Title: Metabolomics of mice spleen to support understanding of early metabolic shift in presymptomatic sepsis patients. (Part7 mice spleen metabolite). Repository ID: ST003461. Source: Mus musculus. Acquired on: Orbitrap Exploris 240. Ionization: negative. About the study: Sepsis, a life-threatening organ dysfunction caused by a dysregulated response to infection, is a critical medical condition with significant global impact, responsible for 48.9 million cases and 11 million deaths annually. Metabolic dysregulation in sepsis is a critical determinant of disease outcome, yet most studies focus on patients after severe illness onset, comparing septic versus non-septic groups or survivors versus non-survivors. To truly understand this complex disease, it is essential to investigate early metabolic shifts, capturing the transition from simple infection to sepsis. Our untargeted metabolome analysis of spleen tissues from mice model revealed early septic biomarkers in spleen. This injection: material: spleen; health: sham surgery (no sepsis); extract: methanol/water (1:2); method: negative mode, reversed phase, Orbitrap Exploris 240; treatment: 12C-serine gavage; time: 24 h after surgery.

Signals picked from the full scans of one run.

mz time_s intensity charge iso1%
593.330 351 2.2e5 2 93
318.149 351 2.1e5 - -
476.136 351 1.7e5 - -
237.101 351 1.4e5 - -
575.182 351 1.1e5 - -
570.161 351 1.0e5 - -
458.980 351 1.0e5 - -
585.211 351 8.7e4 - -
292.010 351 8.6e4 - -
337.099 351 7.5e4 - -
203.087 351 7.4e4 - -
329.983 351 7.1e4 - -
203.074 351 6.5e4 - -
359.024 351 6.1e4 - -
348.995 351 5.9e4 - -
299.054 351 5.8e4 - -
291.021 352 5.0e5 1 10
327.986 352 4.3e5 - -
202.122 352 4.3e5 - -
300.042 352 3.4e5 - -
269.112 352 3.0e5 - -
233.096 352 2.9e5 - -
326.997 352 2.9e5 - -
490.149 352 2.6e5 - -
446.980 352 2.1e5 - -
328.994 352 2.1e5 - -
500.178 352 2.1e5 - -
317.094 352 1.8e5 - -
290.013 352 1.7e5 - -
315.117 352 1.5e5 - -
557.101 352 1.3e5 - -
227.121 352 1.2e5 - -
369.037 352 1.0e5 - -
342.167 352 1.0e5 - -
331.083 352 9.6e4 - -
305.045 352 8.2e4 - -
286.102 352 6.9e4 - -
532.184 353 1.7e5 - -
344.051 353 1.6e5 - -
305.081 353 9.8e4 - -
960.547 353 7.3e4 - -
414.034 353 7.2e4 - -
345.128 353 5.1e5 1 15
522.156 353 4.6e5 1 24
559.347 353 3.4e5 - -
589.357 353 2.5e5 - -
331.060 353 1.5e5 - -
322.020 353 1.3e5 - -
321.031 353 1.0e5 - -
357.007 353 8.7e4 - -
333.060 353 6.8e4 - -
359.005 353 6.1e4 - -
320.023 354 4.8e5 - -
420.210 354 4.1e5 - -
102.949 354 3.4e5 - -
357.214 354 2.6e5 - -
403.220 354 2.0e5 - -
356.000 354 1.8e5 - -
846.376 354 1.2e5 - -
338.149 354 9.2e4 - -
357.997 354 8.9e4 - -
416.165 354 7.0e4 - -
279.084 355 4.5e5 - -
352.164 355 1.5e5 - -
211.918 355 1.2e5 - -
424.007 355 1.1e5 - -
183.848 355 1.1e5 - -
331.178 355 8.8e4 - -
185.845 355 8.1e4 - -
391.199 355 7.2e4 - -
257.914 355 6.3e4 - -
135.902 355 5.0e5 - -
162.839 355 3.2e5 - -
136.910 355 2.6e5 - -
215.869 355 2.3e5 - -
180.900 355 2.2e5 - -
125.873 355 2.2e5 - -
126.881 355 2.1e5 - -
430.181 355 1.8e5 - -
217.866 355 1.8e5 - -
155.874 355 1.7e5 - -
229.874 355 1.6e5 - -
137.899 355 1.5e5 - -
127.870 355 1.3e5 - -
164.836 355 1.2e5 - -
172.868 355 1.2e5 - -
187.861 355 1.0e5 - -
219.845 355 7.7e4 - -
197.902 355 7.1e4 - -
238.858 355 6.9e4 - -
193.877 355 6.8e4 - -
189.858 355 6.4e4 - -
205.840 355 6.2e4 - -
248.887 355 6.1e4 - -
231.871 355 5.9e4 - -
207.837 355 5.8e4 - -
343.130 356 2.7e5 1 16
875.428 356 9.0e4 1 49
167.928 356 8.2e4 - -
456.030 356 6.3e4 - -
153.900 356 6.0e4 - -
457.123 356 5.8e4 - -
276.102 356 3.5e5 - -
311.107 356 3.5e5 1 18
312.079 356 1.7e5 - -
357.025 356 1.4e5 - -
244.076 356 1.2e5 - -
390.096 356 7.1e4 - -
558.236 357 4.0e5 1 29
354.021 357 3.7e5 - -
548.208 357 3.1e5 - -
319.052 357 2.3e5 - -
400.170 357 2.3e5 1 16
355.028 357 2.2e5 - -
356.018 357 2.1e5 - -
516.341 357 2.1e5 - -
329.081 357 2.0e5 - -
328.073 357 1.3e5 - -
343.148 357 1.3e5 - -
297.143 357 9.0e4 - -
370.084 357 8.1e4 - -
331.081 357 7.7e4 - -
421.210 357 7.2e4 - -
372.083 357 6.9e4 - -
230.153 357 6.7e4 - -
506.266 357 6.1e4 - -
172.991 357 5.8e4 - -
538.165 358 2.8e5 1 19
322.154 358 1.3e5 - -
481.144 358 9.4e4 - -
664.849 358 9.2e4 - -
727.343 358 8.9e4 - -
332.183 358 6.6e4 - -
405.144 358 6.6e4 - -
368.159 358 6.0e4 - -
313.049 358 2.2e5 - -
323.125 358 2.1e5 1 13
380.194 358 1.9e5 - -
542.205 358 1.6e5 - -
349.026 358 1.6e5 - -
281.112 358 1.6e5 - -
334.189 358 1.2e5 - -
359.055 358 1.2e5 - -
328.188 358 1.1e5 - -
314.135 358 1.1e5 - -
287.125 358 8.8e4 - -
358.047 359 2.7e5 - -
481.242 359 2.3e5 - -
444.196 359 1.6e5 - -
348.018 359 1.4e5 - -
663.265 359 1.0e5 - -
354.052 359 7.5e4 - -
128.035 359 7.5e4 - -
413.204 359 6.6e4 - -
868.413 360 2.0e5 2 77
721.307 360 1.9e5 1 39
408.178 360 1.2e5 - -
350.172 360 1.0e5 - -
376.058 360 8.1e4 - -
267.111 360 6.8e4 - -
267.081 360 3.0e5 1 12
343.995 360 1.2e5 - -
875.427 361 2.8e5 - -
344.031 361 2.6e5 - -
345.039 361 2.3e5 - -
267.096 361 2.2e5 - -
210.077 361 2.0e5 - -
544.148 361 1.8e5 - -
335.011 361 1.5e5 - -
299.034 361 1.5e5 - -
399.111 361 1.3e5 - -
513.221 361 1.2e5 - -
340.037 361 1.2e5 - -
336.170 361 1.1e5 - -
183.114 361 1.1e5 - -
628.829 361 8.4e4 2 76
338.149 361 7.2e4 - -
413.027 361 7.0e4 - -
244.130 361 6.1e4 - -
414.186 362 2.3e5 1 20
343.199 362 1.9e5 - -
291.102 362 1.7e5 - -
651.782 362 1.5e5 2 64
582.192 362 8.5e4 - -
457.192 362 7.8e4 - -
335.136 362 6.2e4 - -
648.354 362 3.1e5 2 68
464.265 362 2.8e5 - -
542.281 362 1.6e5 1 25
491.284 362 1.6e5 - -
240.135 362 1.5e5 - -
474.294 362 1.4e5 - -
466.261 362 1.2e5 - -
308.138 362 1.2e5 - -
428.288 362 1.2e5 - -
422.119 362 9.7e4 - -
359.958 362 9.5e4 - -
371.230 362 6.9e4 - -
594.760 363 5.0e5 2 55
321.985 363 4.3e5 - -
